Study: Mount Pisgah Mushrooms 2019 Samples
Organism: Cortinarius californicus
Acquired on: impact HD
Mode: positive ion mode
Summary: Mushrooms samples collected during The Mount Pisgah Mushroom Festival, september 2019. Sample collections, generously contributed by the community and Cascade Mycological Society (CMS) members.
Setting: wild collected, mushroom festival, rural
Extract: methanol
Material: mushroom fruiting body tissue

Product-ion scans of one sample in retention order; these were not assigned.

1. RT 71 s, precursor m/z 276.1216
84.051 6
117.032 4
120.056 8
129.078 6
130.040 28
132.057 42
133.061 5
142.043 18
143.047 4
144.057 59
145.062 5
146.037 14
159.070 100
160.072 8
170.040 18
188.050 18
259.095 5

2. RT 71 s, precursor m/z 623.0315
269.926 4
289.931 6
331.945 9
351.949 6
353.946 4
393.963 17
413.970 12
415.968 13
455.982 12
457.981 6
475.988 18
477.985 32
478.986 4
540.004 93
541.007 9
558.016 30
623.032 100

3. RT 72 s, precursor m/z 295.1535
86.067 30
91.025 14
110.045 7
119.024 18
120.055 11
123.020 5
132.057 6
136.050 100
137.055 6
164.072 7
165.034 11

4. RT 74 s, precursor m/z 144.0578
77.009 5
89.012 4
90.013 4
91.025 39
102.019 4
103.028 7
104.033 3
113.003 9
115.028 80
116.037 14
117.034 50
118.039 7
127.029 15
128.026 19
142.042 18
144.057 100

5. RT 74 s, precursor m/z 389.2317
86.067 12
116.045 12
143.094 10
150.069 19
164.086 21
182.099 8
194.099 7
198.094 13
210.095 8
212.111 23
216.106 28
229.140 6
230.123 100
231.126 9
242.087 7
248.136 7
307.154 39
309.169 42
339.180 8
355.177 28
357.192 11
373.190 7

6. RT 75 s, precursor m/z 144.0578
77.007 3
89.010 9
90.017 3
91.026 31
95.020 5
103.027 4
104.023 3
105.020 3
113.003 3
115.028 68
116.035 20
117.035 50
118.042 6
126.020 6
127.030 18
128.026 11
129.029 8
142.042 15
144.057 100

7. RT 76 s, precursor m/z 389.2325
86.067 13
116.044 9
143.095 10
144.057 6
150.068 20
164.086 18
180.082 5
182.098 8
198.094 10
210.095 6
212.111 18
216.106 30
230.122 100
231.126 9
231.155 8
242.086 6
307.154 37
309.169 35
339.181 6
355.177 28
357.193 9
373.188 7

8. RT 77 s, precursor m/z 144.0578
77.007 5
89.009 5
90.017 6
91.026 33
102.017 3
103.026 5
113.004 3
115.028 63
116.034 19
117.033 46
118.038 9
126.022 3
127.029 13
128.029 10
129.028 6
142.041 16
144.057 100

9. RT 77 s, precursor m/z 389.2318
86.067 9
116.045 11
143.094 7
150.069 16
164.086 18
182.098 6
194.098 6
198.094 11
210.094 7
212.111 21
216.106 28
229.138 5
230.122 100
231.126 7
242.087 7
248.134 8
307.153 32
309.169 38
339.184 7
355.177 22
357.193 8
373.188 8

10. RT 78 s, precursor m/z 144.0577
77.008 6
84.014 2
89.010 5
90.017 3
91.025 26
92.027 2
102.019 3
103.026 6
115.028 58
116.035 11
117.033 48
118.039 5
126.022 3
127.029 11
128.025 11
129.031 6
142.041 13
144.057 100

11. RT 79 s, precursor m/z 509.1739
120.055 12
127.016 8
136.051 11
144.057 14
156.057 9
159.054 8
168.059 8
170.041 41
171.042 9
196.058 9
210.074 17
213.103 9
214.069 33
215.073 8
238.070 11
256.082 100
257.085 14
274.095 54
275.096 10
311.093 11
329.102 15
347.113 13

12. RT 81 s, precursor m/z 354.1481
72.049 2
84.050 3
86.067 4
110.044 4
120.055 4
129.078 4
136.053 4
143.097 3
156.056 2
166.066 2
174.071 3
202.069 10
220.082 3
230.101 3
246.097 3
260.115 2
276.111 2
278.125 12
294.122 40
295.127 7
336.129 3
354.146 100

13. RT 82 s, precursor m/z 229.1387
70.033 31
72.049 21
84.050 17
85.048 5
86.066 39
96.017 4
98.068 6
105.043 9
110.043 20
116.044 100
122.013 5
128.014 5
129.076 6
131.043 5
138.031 7
152.046 4
157.055 7
167.054 5
183.132 5
194.078 5
209.028 8
211.098 6

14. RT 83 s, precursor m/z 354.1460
70.034 2
84.015 2
84.051 2
86.068 3
110.046 2
116.044 2
120.057 2
129.078 3
144.079 3
150.069 2
174.070 2
175.101 2
202.068 12
220.078 3
230.101 2
232.118 2
246.100 4
260.114 3
278.126 9
294.123 33
295.127 5
354.146 100

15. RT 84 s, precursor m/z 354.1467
86.067 2
110.045 5
116.045 2
120.056 3
129.075 2
144.077 2
146.075 1
150.067 2
156.056 2
174.070 3
192.085 2
202.069 10
203.071 1
220.079 4
230.104 2
246.099 5
260.112 2
278.127 11
294.121 32
295.126 6
336.137 2
354.146 100

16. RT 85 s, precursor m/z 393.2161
86.067 8
116.045 8
150.069 71
154.063 8
164.086 18
180.082 17
182.098 18
198.094 30
210.095 17
212.111 22
216.106 82
217.110 11
230.123 100
231.126 9
258.118 9
263.164 8
307.154 27
309.169 92
310.173 13
339.181 19
355.177 21
357.194 18

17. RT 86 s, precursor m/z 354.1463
84.018 2
86.067 2
110.046 4
120.055 2
129.077 4
146.075 3
159.066 2
174.070 3
192.081 2
202.068 9
203.070 2
220.083 4
230.100 3
246.099 3
248.113 2
260.116 3
278.126 13
279.130 2
294.121 32
295.128 5
336.137 2
354.146 100

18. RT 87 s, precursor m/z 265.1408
72.049 14
103.027 13
110.044 6
120.055 100
121.059 9
166.065 7

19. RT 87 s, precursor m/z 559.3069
84.014 14
86.066 21
101.043 14
102.027 16
129.042 24
147.054 23
185.145 100
186.145 15
200.086 49
201.069 69
213.142 67
215.121 14
218.097 44
240.082 67
243.121 17
258.095 25
312.109 32
329.140 19
330.120 30
342.191 16
347.144 15
559.307 13

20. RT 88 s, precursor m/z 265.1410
72.050 13
103.028 11
110.045 6
120.055 100
121.058 10
166.065 4

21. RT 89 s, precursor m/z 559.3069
72.050 19
86.067 31
102.028 17
129.042 29
147.053 28
185.146 100
200.085 65
201.069 91
212.085 22
213.143 81
214.144 17
215.120 19
218.097 33
240.083 87
243.117 17
258.095 31
312.110 36
329.136 26
330.125 23
342.193 25
347.147 24
559.303 17

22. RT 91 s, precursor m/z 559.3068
86.068 27
129.042 15
129.077 12
147.054 14
185.146 100
186.148 14
200.084 68
201.069 74
212.087 20
213.143 68
214.146 13
215.121 19
218.097 41
240.084 62
241.085 14
243.118 20
258.094 23
312.109 37
329.135 16
330.122 17
342.191 14
347.144 22

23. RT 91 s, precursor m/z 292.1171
86.067 6
91.025 19
95.032 5
110.045 6
118.039 7
119.024 25
120.054 8
130.040 4
132.056 8
136.052 100
144.058 15
146.037 41
159.070 13
170.038 8
188.051 80
189.055 9
205.079 6
221.148 78
222.152 5
250.178 11

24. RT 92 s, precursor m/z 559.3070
84.015 12
86.068 27
102.027 14
129.041 18
147.054 22
185.146 100
186.147 15
200.085 48
201.069 79
212.086 14
213.142 85
215.121 20
218.098 46
240.083 74
243.120 19
258.095 17
312.109 19
329.138 20
330.124 14
342.197 21
347.145 15
371.185 10

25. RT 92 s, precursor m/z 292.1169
86.067 6
91.025 19
95.031 6
118.039 9
119.024 23
120.056 9
130.041 9
132.056 6
136.052 100
137.055 5
144.058 15
146.037 40
147.042 5
159.069 14
170.039 8
170.077 5
188.052 93
189.056 8
205.080 6
221.148 67
230.102 6
250.177 9

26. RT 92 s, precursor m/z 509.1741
84.998 9
110.043 8
120.056 11
136.052 11
144.057 13
170.040 45
184.056 11
186.070 12
197.066 10
210.074 27
214.070 31
215.073 13
230.124 9
238.076 9
256.082 100
257.086 18
259.092 8
274.094 68
275.094 14
311.092 18
329.104 14
347.112 15

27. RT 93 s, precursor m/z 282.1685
83.031 10
95.032 65
97.047 6
107.033 17
109.047 14
110.045 41
112.060 5
122.046 29
124.062 100
127.088 5
137.048 5
151.064 5
152.072 25
156.054 15
165.081 34
168.056 6
179.096 6
221.148 10
236.160 6
237.143 8
238.176 21
282.168 42

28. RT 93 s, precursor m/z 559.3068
72.050 14
84.015 15
86.068 30
102.028 20
129.041 22
147.054 23
185.145 98
186.148 18
200.085 64
201.069 91
212.084 21
213.141 93
215.122 17
218.096 39
240.082 100
241.078 15
243.118 20
258.095 44
312.108 40
330.120 27
347.151 29
470.255 15

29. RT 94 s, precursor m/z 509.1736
130.039 6
136.052 9
144.057 8
170.039 42
172.055 6
182.074 6
186.073 8
196.058 8
210.073 23
214.068 19
228.086 7
238.070 9
256.083 100
257.085 22
259.093 8
274.094 65
275.096 11
283.096 8
301.105 6
311.091 12
329.102 18
347.116 17

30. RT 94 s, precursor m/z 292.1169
84.051 5
86.067 6
91.025 22
109.049 5
110.043 10
118.039 6
119.024 27
120.056 10
124.063 8
132.054 6
136.052 100
144.059 10
146.037 20
159.069 8
170.039 7
170.077 5
188.051 63
189.055 7
221.149 30
222.151 6
230.101 5
250.174 5

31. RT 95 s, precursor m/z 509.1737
86.068 7
120.055 10
127.016 8
130.041 13
170.040 55
171.044 7
186.069 7
210.074 24
214.068 44
215.071 8
230.121 8
238.069 12
256.082 100
257.086 20
259.095 10
274.094 71
275.100 17
277.179 7
283.097 6
311.089 11
329.105 23
347.115 15

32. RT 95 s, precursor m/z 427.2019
72.049 9
86.067 13
110.045 7
116.043 7
120.055 20
129.079 8
150.069 49
180.082 17
182.098 13
185.146 9
198.072 20
198.094 14
216.106 62
217.105 8
244.080 15
264.109 26
292.106 8
297.147 9
343.155 100
344.160 22
373.167 20
391.178 25

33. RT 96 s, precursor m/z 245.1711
69.038 11
84.051 8
84.999 62
86.067 100
87.070 5
132.078 6
144.081 4
187.078 5

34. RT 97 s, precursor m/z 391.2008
86.067 6
116.045 18
129.078 6
150.069 19
159.066 7
159.090 6
164.087 18
170.040 7
170.056 7
198.094 10
210.097 10
212.110 17
216.106 14
230.123 100
231.126 17
242.084 6
248.133 9
307.153 31
309.170 36
339.180 9
355.177 31
373.187 8

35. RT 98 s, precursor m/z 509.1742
86.065 6
120.055 7
130.042 6
144.058 8
168.060 7
170.040 51
184.057 9
186.072 8
196.056 7
197.065 11
210.073 21
214.069 37
215.071 9
238.071 10
256.082 100
257.084 22
259.094 9
274.093 66
275.096 15
311.091 12
329.103 21
347.115 16

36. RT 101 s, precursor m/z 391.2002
86.067 12
110.044 5
116.045 10
129.077 8
150.067 15
159.091 13
164.085 17
170.039 13
194.100 8
212.110 16
216.107 11
229.138 7
230.123 100
231.124 13
242.086 6
248.134 6
307.154 33
308.160 9
309.169 25
355.177 30
373.188 6
389.182 7

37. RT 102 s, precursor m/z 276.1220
110.045 4
118.039 6
120.057 4
130.040 4
132.057 8
144.057 22
146.037 63
147.041 5
159.071 17
170.038 13
188.051 100
189.055 9
205.080 7

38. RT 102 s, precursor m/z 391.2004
86.068 12
116.044 16
120.055 7
129.078 12
150.067 6
159.071 7
159.090 7
164.085 14
170.039 13
194.098 10
210.096 5
212.111 19
216.107 8
230.123 100
231.130 11
242.086 9
307.153 25
308.156 5
309.168 10
355.178 24
373.189 7
389.180 7

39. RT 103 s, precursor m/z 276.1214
118.040 14
120.054 5
130.041 6
132.055 4
144.057 20
146.037 57
147.040 8
159.070 9
170.039 12
188.051 100
189.055 9
205.079 9

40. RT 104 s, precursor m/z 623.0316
289.929 4
331.944 8
351.952 7
353.949 4
393.963 19
413.969 12
415.965 12
455.983 17
457.982 6
475.988 17
477.987 34
540.004 83
541.004 9
558.015 28
623.032 100

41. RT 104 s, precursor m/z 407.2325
86.067 16
110.043 6
128.083 6
129.078 7
132.078 6
164.086 28
168.081 8
194.100 12
196.116 18
210.095 10
212.111 28
213.114 6
230.123 100
231.125 18
245.171 14
291.117 7
323.186 64
324.188 18
325.198 6
353.198 12
371.209 30
389.224 7

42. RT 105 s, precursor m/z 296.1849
91.026 18
95.033 12
96.040 10
109.049 15
110.045 24
119.023 20
123.066 24
124.074 23
126.077 13
136.052 100
137.056 8
165.081 10
166.089 23
179.098 78
221.149 46
222.156 30
235.165 20
251.160 21
252.158 12
252.193 38
294.169 48
296.185 82

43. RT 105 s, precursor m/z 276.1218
86.067 7
118.040 14
120.055 4
130.041 7
132.056 9
144.057 16
146.037 59
147.039 8
159.071 13
170.040 9
188.051 100
189.052 8

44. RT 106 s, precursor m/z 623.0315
269.925 4
289.931 7
331.943 7
351.952 7
393.964 18
413.971 11
415.967 14
455.982 17
457.978 4
475.990 20
477.985 32
540.004 88
541.004 8
558.015 24
623.032 100

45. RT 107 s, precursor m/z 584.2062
129.078 9
147.036 23
149.054 10
156.057 18
177.012 16
231.027 25
245.076 10
254.049 10
256.086 20
274.094 40
286.106 25
292.104 19
325.089 100
326.093 13
327.097 11
386.126 11
404.136 20
422.149 14
437.143 18
454.138 29
566.194 18
584.203 16

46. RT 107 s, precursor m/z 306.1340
74.029 4
86.067 7
110.044 9
118.040 7
130.040 9
132.057 5
144.057 14
146.037 48
147.039 8
159.070 14
170.039 6
177.067 5
188.052 100
189.057 11
205.081 11
288.147 19

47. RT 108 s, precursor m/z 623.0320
289.930 4
329.949 4
331.944 9
351.951 6
353.945 4
393.965 13
413.969 10
415.965 8
455.984 12
457.982 5
475.990 16
477.985 30
540.005 82
541.006 8
558.016 26
559.021 4
623.033 100

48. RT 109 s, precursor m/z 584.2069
144.056 16
147.037 38
156.058 22
177.013 15
231.027 34
245.170 17
256.082 29
274.094 56
275.098 22
286.106 43
292.107 30
325.089 100
326.090 16
379.097 16
387.109 17
404.138 22
422.152 19
436.131 16
437.151 16
454.146 24
566.192 26
584.205 28

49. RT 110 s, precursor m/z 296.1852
91.025 6
96.041 8
109.050 18
119.024 7
123.067 18
124.074 19
126.077 13
136.052 32
165.081 7
166.090 19
170.072 6
179.098 100
180.103 13
193.115 5
209.147 7
222.155 28
223.162 8
235.165 26
251.160 24
252.192 44
253.195 6
296.185 91

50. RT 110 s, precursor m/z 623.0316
289.931 5
290.916 7
331.947 8
351.950 5
352.936 4
393.962 14
413.972 10
415.967 8
455.983 15
475.990 19
477.986 29
540.005 85
541.006 11
558.014 25
623.032 100

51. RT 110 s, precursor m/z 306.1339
72.050 4
86.066 8
110.044 8
120.054 5
130.038 5
132.056 8
133.061 4
144.058 9
146.038 41
159.069 9
170.039 4
177.067 9
178.072 5
188.051 100
189.058 4
205.077 6
288.146 22
289.150 6

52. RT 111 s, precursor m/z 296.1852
91.026 5
96.040 10
97.048 5
109.049 17
119.024 6
123.066 20
124.074 22
126.078 15
136.052 25
165.082 8
166.089 22
170.073 5
179.098 100
180.103 15
209.147 8
222.156 29
223.162 8
235.165 27
251.161 24
252.193 48
253.196 6
296.185 94

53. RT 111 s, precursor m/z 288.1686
109.075 12
122.035 9
126.030 13
127.086 37
129.078 8
142.099 8
144.043 31
154.101 6
162.055 65
166.101 11
168.118 8
180.119 9
192.119 8
194.135 7
204.120 6
220.116 15
222.132 11
240.145 9
250.129 7
268.141 26
286.152 36
288.168 100

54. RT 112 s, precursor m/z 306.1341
70.032 10
72.049 7
84.051 8
86.066 19
110.045 19
118.043 7
120.055 6
129.079 6
130.040 11
132.057 11
144.057 20
146.036 58
159.068 14
160.055 6
177.066 20
178.070 12
188.051 100
189.056 14
205.079 7
286.131 9
288.147 49
304.183 13

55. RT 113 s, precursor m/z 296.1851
91.026 5
95.031 5
96.040 11
109.049 18
123.066 22
124.074 19
126.078 12
136.052 22
165.081 8
166.089 20
170.072 5
179.098 100
180.103 14
193.114 6
209.147 7
222.156 24
223.162 7
235.166 22
251.161 26
252.192 44
253.196 7
296.184 79

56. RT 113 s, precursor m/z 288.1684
67.023 7
86.067 8
109.075 15
116.045 9
126.029 8
127.087 32
129.079 7
142.099 7
144.043 36
152.049 7
162.055 72
166.102 12
180.120 11
192.120 10
204.121 11
208.116 8
220.117 11
222.132 10
240.145 8
268.141 36
286.152 42
288.168 100

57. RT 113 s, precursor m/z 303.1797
86.067 9
100.050 5
110.044 6
115.026 6
120.057 4
127.088 6
128.045 5
129.078 4
130.041 8
130.073 7
144.051 5
146.037 17
158.096 12
159.055 26
177.067 100
188.051 26
189.058 5
228.069 4
288.147 11
303.180 45

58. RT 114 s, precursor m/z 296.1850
91.026 7
95.032 5
96.039 9
97.047 6
109.049 16
119.023 8
123.067 20
124.074 22
126.077 12
136.052 30
165.081 8
166.089 21
179.098 100
180.103 14
193.115 5
209.148 8
222.156 23
223.162 8
235.165 21
251.161 24
252.192 38
296.185 73

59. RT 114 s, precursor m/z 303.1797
70.032 6
84.051 5
86.066 5
110.045 6
115.025 6
128.047 7
144.058 5
146.037 15
158.096 7
159.055 28
177.067 100
178.070 8
188.051 37
189.064 5
288.149 6
303.180 50

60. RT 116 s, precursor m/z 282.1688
110.045 12
221.148 8
236.160 100
237.163 12
282.168 9

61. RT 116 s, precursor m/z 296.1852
91.026 12
96.040 9
109.050 18
119.023 17
123.067 20
124.073 23
126.077 14
136.052 75
137.055 11
165.081 10
166.089 26
179.098 100
180.103 17
193.116 8
209.148 8
222.157 33
223.164 7
235.164 30
251.161 28
252.193 54
253.192 6
296.185 91

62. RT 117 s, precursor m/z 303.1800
70.033 5
84.051 4
86.068 6
115.025 6
128.046 8
146.036 11
158.096 8
159.055 25
177.067 100
178.071 5
188.051 18
189.063 6
288.146 6
303.180 51

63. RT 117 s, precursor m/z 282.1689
110.045 12
209.147 4
221.148 8
236.160 100
237.162 11
282.168 9
